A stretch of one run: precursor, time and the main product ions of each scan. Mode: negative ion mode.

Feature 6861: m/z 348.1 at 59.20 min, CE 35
207.0	100
208.1	3
278.9	2
290.9	22
304.0	99
305.1	5

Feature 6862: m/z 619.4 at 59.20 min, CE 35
185.3	22
284.2	13
291.0	12
305.1	17
324.7	21
353.1	17
417.1	23
464.8	25
482.5	18
483.7	51
527.6	28
549.6	20
550.5	22
551.7	58
554.9	17
569.8	16
573.4	100
574.1	57
575.1	24
582.5	18
583.3	16
601.2	14

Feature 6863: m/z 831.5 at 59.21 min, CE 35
240.9	10
255.2	40
256.2	7
277.1	23
297.1	13
391.1	73
392.1	9
413.3	13
553.2	100
554.2	24
571.3	26
572.3	7
575.1	34
710.7	10
728.4	15
729.1	19
769.9	8
770.5	6
772.0	6
783.8	14
784.8	6
785.6	7

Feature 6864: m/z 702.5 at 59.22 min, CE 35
255.3	40
267.2	100
268.3	19
452.3	16
453.4	3
460.9	9
464.1	3
561.7	2
564.8	2
590.2	3
599.3	12
629.8	2
632.8	3
634.8	4
642.7	6
643.7	3
644.8	2
654.6	3
655.8	3
683.0	2
684.0	2
685.0	2

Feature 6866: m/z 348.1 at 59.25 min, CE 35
206.9	100
207.9	3
278.8	2
290.8	20
304.0	96
305.1	6
321.0	1

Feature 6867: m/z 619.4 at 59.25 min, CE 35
353.0	13
355.0	17
360.9	14
465.0	16
467.9	13
481.7	21
482.8	15
483.8	59
484.8	26
529.4	19
531.9	16
534.8	14
539.9	15
549.6	15
551.4	35
552.7	55
561.1	14
562.6	15
572.9	24
573.8	100
599.7	17
601.3	24

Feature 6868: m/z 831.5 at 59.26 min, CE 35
241.2	14
255.1	42
256.2	6
277.3	14
297.0	20
391.2	57
392.2	5
553.3	100
554.4	26
571.2	15
575.2	28
576.4	5
589.9	13
711.0	13
712.3	5
728.3	8
729.0	24
762.2	9
770.3	8
783.4	6
784.4	6
785.3	5

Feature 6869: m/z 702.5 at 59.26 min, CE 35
253.3	1
255.2	27
256.3	1
267.1	100
268.3	15
295.3	1
452.1	19
453.3	2
461.0	5
461.9	2
481.6	3
599.3	6
634.5	4
635.7	2
642.7	10
643.7	2
644.9	7
655.2	2
657.7	2
683.7	3
685.4	2
687.5	2

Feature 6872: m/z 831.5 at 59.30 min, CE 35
241.0	12
255.2	32
277.2	22
297.2	8
391.2	64
392.5	4
413.2	11
553.3	100
554.3	26
571.2	21
572.3	4
575.1	25
589.8	4
694.4	5
711.2	11
728.8	33
729.8	8
762.3	4
769.5	4
770.4	7
771.8	6
783.3	4

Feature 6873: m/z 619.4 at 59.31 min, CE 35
255.9	19
290.1	13
356.3	11
453.0	10
462.9	22
482.0	10
482.8	49
483.8	17
484.8	8
522.1	10
549.9	11
551.0	19
551.6	36
552.3	37
555.7	10
568.4	12
571.8	26
573.4	100
574.2	33
575.1	29
579.5	13
599.1	17

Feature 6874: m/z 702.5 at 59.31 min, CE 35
253.4	3
255.3	30
256.3	5
267.2	100
268.2	22
269.3	2
446.0	2
452.3	15
453.2	3
463.7	2
465.0	3
599.4	6
633.0	2
635.0	2
642.7	6
644.7	6
655.1	5
655.8	2
656.7	4
683.2	5
684.5	2
685.4	3

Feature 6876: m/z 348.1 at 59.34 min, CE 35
207.0	100
208.1	4
278.9	2
290.8	22
304.0	96
305.1	6

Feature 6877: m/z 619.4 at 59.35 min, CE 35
353.0	16
388.1	11
396.9	9
399.1	19
409.2	16
454.6	8
463.1	10
465.8	11
481.6	11
483.7	33
515.4	18
517.0	14
522.8	11
541.4	14
549.6	15
550.8	43
552.1	49
572.1	11
573.1	40
573.9	100
574.8	8
600.7	13

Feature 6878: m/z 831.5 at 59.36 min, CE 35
241.1	24
255.3	39
277.2	19
297.0	12
391.2	73
392.2	8
413.1	15
553.2	100
554.2	29
571.1	15
572.4	4
575.3	21
589.8	6
694.5	6
710.5	9
727.9	8
728.9	16
769.3	4
770.4	5
784.3	4
785.2	4
811.9	5

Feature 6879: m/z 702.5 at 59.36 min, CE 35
220.8	1
255.1	26
256.2	3
267.2	100
268.1	14
446.2	2
452.2	13
453.4	2
460.8	5
464.3	4
591.2	1
599.2	3
600.5	4
616.4	2
620.1	1
634.1	2
642.7	6
644.6	5
655.6	4
682.3	2
683.6	2
685.5	2

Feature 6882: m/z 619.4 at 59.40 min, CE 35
203.9	7
283.0	8
370.9	10
392.1	8
396.9	11
415.5	21
465.0	7
477.7	9
482.7	7
484.6	8
530.1	18
532.0	8
547.3	13
549.5	23
551.1	66
552.0	43
572.0	13
573.0	41
573.8	100
575.9	8
599.5	17
602.9	8

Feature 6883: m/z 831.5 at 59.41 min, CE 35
241.1	19
255.3	50
256.1	8
277.2	14
296.9	11
391.2	73
392.1	5
413.2	11
553.3	100
554.3	22
571.2	36
575.1	20
576.2	8
711.0	9
727.9	7
728.8	15
761.5	7
763.8	4
769.4	6
770.3	9
771.7	7
783.4	5

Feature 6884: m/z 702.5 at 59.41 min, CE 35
255.2	33
256.3	4
267.1	100
268.2	14
402.5	2
452.2	6
453.3	6
460.8	3
464.2	2
466.5	3
524.9	2
575.8	2
599.4	9
615.4	2
633.8	5
642.9	7
643.8	3
644.7	5
656.1	2
657.6	2
683.9	2
685.4	4

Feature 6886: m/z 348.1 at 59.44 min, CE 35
206.9	100
208.1	3
278.9	1
290.9	24
304.0	95
305.1	7

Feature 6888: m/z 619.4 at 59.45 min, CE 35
187.0	11
255.4	10
295.3	16
336.9	11
353.0	15
391.0	18
437.9	18
482.5	11
483.8	31
505.5	13
516.2	18
529.9	15
533.6	13
549.8	28
551.2	23
551.9	55
556.6	11
571.5	38
572.2	15
573.7	100
574.8	11
589.8	17

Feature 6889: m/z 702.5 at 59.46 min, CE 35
255.3	24
256.1	6
267.2	100
268.3	22
446.4	2
452.2	11
460.9	2
464.8	3
466.7	2
566.7	2
599.5	9
633.3	4
634.6	2
642.7	7
643.8	3
644.8	6
654.9	2
683.5	5
685.1	4
686.4	3
687.5	2
688.6	2

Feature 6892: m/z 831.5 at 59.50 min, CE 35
241.0	23
255.2	44
277.3	18
297.1	14
391.2	60
392.3	10
413.2	10
553.3	100
554.3	21
571.2	24
575.1	35
576.2	6
669.0	7
711.0	20
728.0	9
729.0	23
729.9	6
764.2	6
769.6	14
772.4	8
783.7	6
785.1	7

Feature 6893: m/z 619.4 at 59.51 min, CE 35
269.4	20
381.1	16
406.1	18
423.0	18
424.8	16
433.6	19
467.3	15
480.2	27
481.9	21
482.8	63
509.1	29
531.9	40
549.8	58
550.6	31
551.9	81
572.1	48
573.0	100
573.8	94
574.5	21
576.6	15
599.7	29
608.2	17

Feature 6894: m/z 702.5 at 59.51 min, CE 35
253.2	4
255.2	28
256.3	7
267.2	100
268.2	17
295.3	2
434.2	2
452.1	15
453.3	5
460.8	4
465.2	2
480.9	2
566.2	3
599.2	10
632.8	2
633.9	4
642.8	4
644.8	2
655.8	5
684.6	2
686.5	2
688.7	2

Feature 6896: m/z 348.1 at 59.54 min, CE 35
207.0	95
208.0	4
278.8	1
291.0	23
304.0	100
305.1	6

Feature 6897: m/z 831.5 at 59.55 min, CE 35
240.9	26
255.2	54
277.4	25
297.0	14
391.2	65
392.3	10
413.0	10
461.0	4
553.2	100
554.3	27
571.4	22
575.2	39
576.3	11
589.8	5
593.3	6
710.4	7
711.2	8
727.8	13
728.7	25
771.5	6
783.4	6
811.3	5

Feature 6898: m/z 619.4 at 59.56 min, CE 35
304.0	7
321.6	17
352.9	14
354.0	7
374.5	10
392.7	28
464.8	23
467.1	10
473.5	8
483.8	29
484.9	11
527.9	8
535.6	18
544.3	11
550.1	22
551.0	39
551.8	86
560.6	17
562.3	16
572.6	63
573.6	100
600.4	13

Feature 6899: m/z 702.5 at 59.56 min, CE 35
255.3	27
256.2	4
267.2	100
268.2	14
268.9	1
446.1	1
447.0	1
452.3	13
453.3	3
461.0	5
464.1	2
596.1	2
599.4	6
619.3	1
632.4	2
634.9	2
642.4	2
643.0	4
644.9	3
654.9	2
683.3	1
685.4	5

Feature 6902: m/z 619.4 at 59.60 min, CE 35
199.1	7
200.3	10
215.3	8
316.1	10
336.9	10
439.6	13
463.9	11
474.2	14
483.7	51
519.0	17
528.9	7
542.2	20
549.4	17
550.6	30
551.7	28
552.7	9
567.0	10
573.3	100
574.2	27
576.3	16
589.5	17
614.8	9

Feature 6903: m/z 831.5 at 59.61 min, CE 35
240.9	16
255.3	46
256.2	6
277.1	19
297.0	8
391.2	48
413.2	11
553.2	100
554.2	13
571.3	18
575.3	18
576.4	11
593.6	7
670.7	7
711.3	5
728.0	6
728.9	20
729.9	9
763.6	6
770.4	6
772.0	7
785.4	6

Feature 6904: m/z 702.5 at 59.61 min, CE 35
255.3	44
256.3	5
267.2	100
268.3	18
281.3	4
447.3	2
452.1	19
453.1	4
460.8	8
463.7	2
599.4	11
626.9	3
632.7	4
642.8	11
643.7	4
644.8	10
654.6	3
656.7	3
662.0	2
684.5	3
685.4	2
686.6	5

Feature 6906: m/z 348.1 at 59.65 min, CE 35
206.9	100
208.1	3
278.9	2
290.9	24
304.0	98
305.0	4

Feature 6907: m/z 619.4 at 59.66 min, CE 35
218.9	22
358.6	15
377.8	14
397.3	14
445.2	15
484.0	30
528.7	20
529.7	17
536.6	16
549.2	15
549.8	16
550.7	44
551.4	58
552.1	29
558.9	21
560.3	27
561.0	15
573.0	78
573.8	100
586.1	14
596.5	14
600.3	42

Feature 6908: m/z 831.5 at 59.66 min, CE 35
241.1	31
255.2	39
277.4	21
297.0	8
391.1	62
392.2	5
409.2	5
413.0	6
414.2	4
553.2	100
554.3	27
571.2	18
575.1	36
576.1	5
589.8	7
711.0	7
728.0	10
728.8	16
762.3	4
769.4	8
772.0	4
783.7	9

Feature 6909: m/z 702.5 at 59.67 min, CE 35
241.3	1
255.2	31
256.1	5
267.1	100
268.1	18
434.1	2
452.3	16
453.3	4
459.7	1
460.7	5
466.3	1
599.0	4
612.2	2
632.2	1
632.8	2
634.9	2
637.3	1
642.8	4
655.5	2
672.5	2
683.4	4
685.1	4

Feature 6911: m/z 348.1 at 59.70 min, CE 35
207.0	100
208.0	3
278.8	2
290.8	21
304.0	99
305.1	6

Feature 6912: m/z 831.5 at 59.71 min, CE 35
241.2	14
255.3	44
256.3	5
277.1	13
278.2	5
297.1	22
391.2	86
392.1	18
413.1	8
553.2	100
554.1	19
571.3	18
572.4	6
575.3	30
576.4	6
590.2	5
710.0	8
711.2	9
728.8	28
769.4	10
770.4	4
784.0	4

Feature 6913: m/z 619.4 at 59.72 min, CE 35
311.0	15
353.9	12
376.9	13
391.0	16
433.0	24
445.1	12
464.7	15
474.3	22
482.7	38
483.7	43
486.4	16
530.0	17
530.7	17
536.5	23
550.6	47
551.9	79
559.9	13
571.3	19
572.3	58
573.7	100
574.5	21
599.3	15

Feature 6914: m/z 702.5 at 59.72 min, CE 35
253.1	2
255.3	26
267.3	100
268.2	21
435.3	2
446.0	2
447.2	2
452.2	15
453.2	2
460.9	8
464.1	3
599.5	5
606.2	2
632.5	2
642.7	9
644.7	4
645.9	2
655.0	2
656.9	3
657.7	2
684.4	5
685.7	2

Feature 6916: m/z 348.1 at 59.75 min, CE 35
207.0	94
208.1	4
279.0	2
281.0	1
290.8	21
304.0	100
305.0	6
320.9	2

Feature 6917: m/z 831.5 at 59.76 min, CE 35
241.0	9
255.2	41
256.2	5
277.2	15
297.0	13
391.1	60
392.2	7
413.1	14
553.2	100
554.3	32
571.2	22
575.2	34
576.3	7
589.9	4
669.3	5
711.0	10
727.7	5
728.9	15
769.5	5
771.9	5
783.9	6
784.8	8

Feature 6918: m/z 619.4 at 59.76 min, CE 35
286.7	8
309.0	12
338.2	13
355.0	16
382.1	8
396.5	9
443.7	18
464.9	21
473.3	12
482.8	18
483.9	53
503.2	8
530.1	25
531.1	8
549.6	19
551.3	83
552.0	58
552.9	10
561.0	37
572.9	43
573.9	100
600.0	18

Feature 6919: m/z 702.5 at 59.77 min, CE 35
255.2	31
256.3	3
267.3	100
268.3	15
409.2	2
447.3	2
452.4	15
453.3	5
460.9	6
461.9	2
464.2	2
566.2	2
599.3	9
634.8	3
635.9	2
642.6	5
643.5	4
644.8	3
655.2	7
683.1	2
684.1	6
685.1	3

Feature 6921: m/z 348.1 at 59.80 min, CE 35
207.0	100
208.0	5
278.8	2
290.8	23
304.0	93
305.2	5

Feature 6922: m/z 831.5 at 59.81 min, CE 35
241.1	20
255.1	36
256.2	6
277.2	21
278.1	6
297.0	10
391.0	55
413.0	13
553.2	100
554.4	22
571.2	27
575.1	15
593.2	6
669.2	6
711.2	10
727.8	9
728.7	25
729.8	5
763.8	4
770.2	6
772.2	10
783.5	4

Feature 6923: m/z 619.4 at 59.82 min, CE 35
255.4	15
409.0	13
434.3	23
464.7	29
466.8	22
473.3	13
474.5	12
479.2	10
483.7	74
515.0	13
534.8	15
543.4	17
549.8	9
551.8	48
571.7	32
572.9	52
573.7	100
574.7	27
575.6	30
589.3	10
600.7	23
602.5	19

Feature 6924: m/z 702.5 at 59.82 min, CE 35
255.2	25
256.2	3
267.2	100
268.3	17
349.1	2
388.1	2
452.2	11
453.2	2
461.0	4
464.2	2
599.3	8
632.6	2
633.5	2
634.7	3
640.2	1
642.8	6
643.8	1
644.5	3
654.9	1
681.9	1
683.5	4
685.5	2

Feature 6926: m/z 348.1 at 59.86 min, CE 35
206.9	94
208.0	7
278.8	1
290.9	22
304.0	100
305.0	7

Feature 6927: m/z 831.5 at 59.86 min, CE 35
240.9	8
255.1	36
256.2	3
277.1	9
297.0	16
391.2	54
392.2	6
409.1	3
413.0	6
553.2	100
554.2	16
571.3	17
572.3	5
575.2	20
710.9	12
728.3	14
729.1	14
762.5	5
769.3	8
771.8	8
783.7	4
811.8	4

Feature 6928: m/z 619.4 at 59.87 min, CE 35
326.7	8
352.8	16
371.1	13
380.1	19
391.4	16
418.9	10
459.6	10
462.8	25
482.7	8
484.2	12
506.0	10
534.4	19
550.9	48
551.7	27
552.6	16
560.1	23
560.9	13
572.1	15
573.2	25
574.0	100
599.6	8
601.5	11

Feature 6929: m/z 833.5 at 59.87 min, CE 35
241.0	19
255.3	38
256.3	6
277.1	6
279.2	6
296.9	15
315.0	4
391.1	52
392.0	9
413.2	11
414.9	5
553.2	100
554.3	29
571.2	23
572.3	6
575.3	15
576.2	4
577.1	8
589.9	7
599.3	41
600.4	10
773.4	4

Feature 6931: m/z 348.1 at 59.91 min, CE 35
207.0	98
208.1	3
278.9	2
290.8	25
304.0	100
305.1	6

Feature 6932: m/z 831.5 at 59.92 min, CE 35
241.0	10
255.3	23
277.3	12
278.1	4
297.0	8
315.1	5
391.1	54
392.4	5
409.3	4
413.2	18
553.2	100
554.3	26
571.2	26
575.2	18
589.7	8
670.3	4
711.1	7
728.8	15
763.1	5
769.5	7
784.6	5
813.2	5

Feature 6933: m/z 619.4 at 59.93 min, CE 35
202.8	22
256.4	39
282.3	23
335.1	18
353.2	28
433.1	24
445.1	24
463.0	33
465.0	22
474.3	29
482.6	100
483.9	65
524.1	34
530.9	35
550.6	55
551.4	47
552.8	23
559.7	36
560.8	21
572.0	55
573.8	97
574.5	55

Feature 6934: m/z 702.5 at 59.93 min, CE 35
255.3	25
256.2	3
267.2	100
268.3	13
391.4	1
452.3	18
453.4	2
461.0	4
464.1	2
566.8	1
599.3	4
633.9	4
642.8	7
644.8	2
655.6	1
656.9	3
667.7	2
683.3	3
684.4	5
685.3	3
686.3	3
688.7	1

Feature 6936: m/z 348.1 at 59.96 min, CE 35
207.0	99
208.0	4
279.0	3
290.8	22
304.0	100
305.1	4
321.0	1

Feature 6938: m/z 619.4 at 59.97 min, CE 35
279.6	6
354.1	6
384.1	6
459.0	7
463.4	7
482.5	9
483.5	44
505.6	7
518.8	8
524.1	8
529.2	13
529.9	8
532.3	6
545.0	7
550.5	22
551.5	32
560.1	18
560.7	9
562.5	7
573.8	100
574.7	13
600.3	7

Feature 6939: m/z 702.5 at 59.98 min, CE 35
255.2	25
256.2	2
267.2	100
268.1	10
268.7	2
391.2	3
452.2	14
453.1	3
460.9	4
464.0	2
465.1	2
599.3	7
634.1	2
636.5	2
642.6	5
643.5	2
644.5	3
645.8	3
655.4	3
656.5	3
688.3	2
700.8	2

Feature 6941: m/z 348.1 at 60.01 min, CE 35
207.0	95
208.0	4
279.0	2
290.9	23
304.0	100
305.2	7

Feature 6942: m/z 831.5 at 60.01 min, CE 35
240.9	22
255.3	33
256.4	6
277.1	20
297.1	14
391.2	60
392.1	5
413.1	11
553.2	100
554.2	19
571.3	18
572.2	6
575.2	25
576.2	4
694.4	5
711.0	11
728.2	11
729.0	13
769.5	4
770.2	6
772.3	5
786.3	6

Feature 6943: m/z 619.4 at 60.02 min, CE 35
306.6	5
360.9	5
374.9	5
409.3	9
437.7	14
464.3	8
478.2	9
481.3	14
482.5	13
485.8	7
505.6	10
524.0	9
549.8	14
551.2	100
552.5	50
571.6	30
573.3	72
574.0	51
575.2	7
577.6	17
589.8	8
617.3	10

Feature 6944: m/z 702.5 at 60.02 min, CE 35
253.0	2
255.2	36
256.3	4
267.2	100
268.3	8
391.3	2
445.8	3
449.0	2
452.2	22
460.9	10
464.3	2
481.9	2
599.4	5
617.9	2
632.5	2
642.9	5
644.8	3
656.1	2
656.9	4
683.8	2
684.6	2
685.5	3

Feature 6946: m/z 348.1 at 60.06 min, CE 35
207.0	100
208.0	4
278.9	2
290.8	23
304.0	99
305.1	7
320.8	1

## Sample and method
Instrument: Thermo Scientific LTQ FT
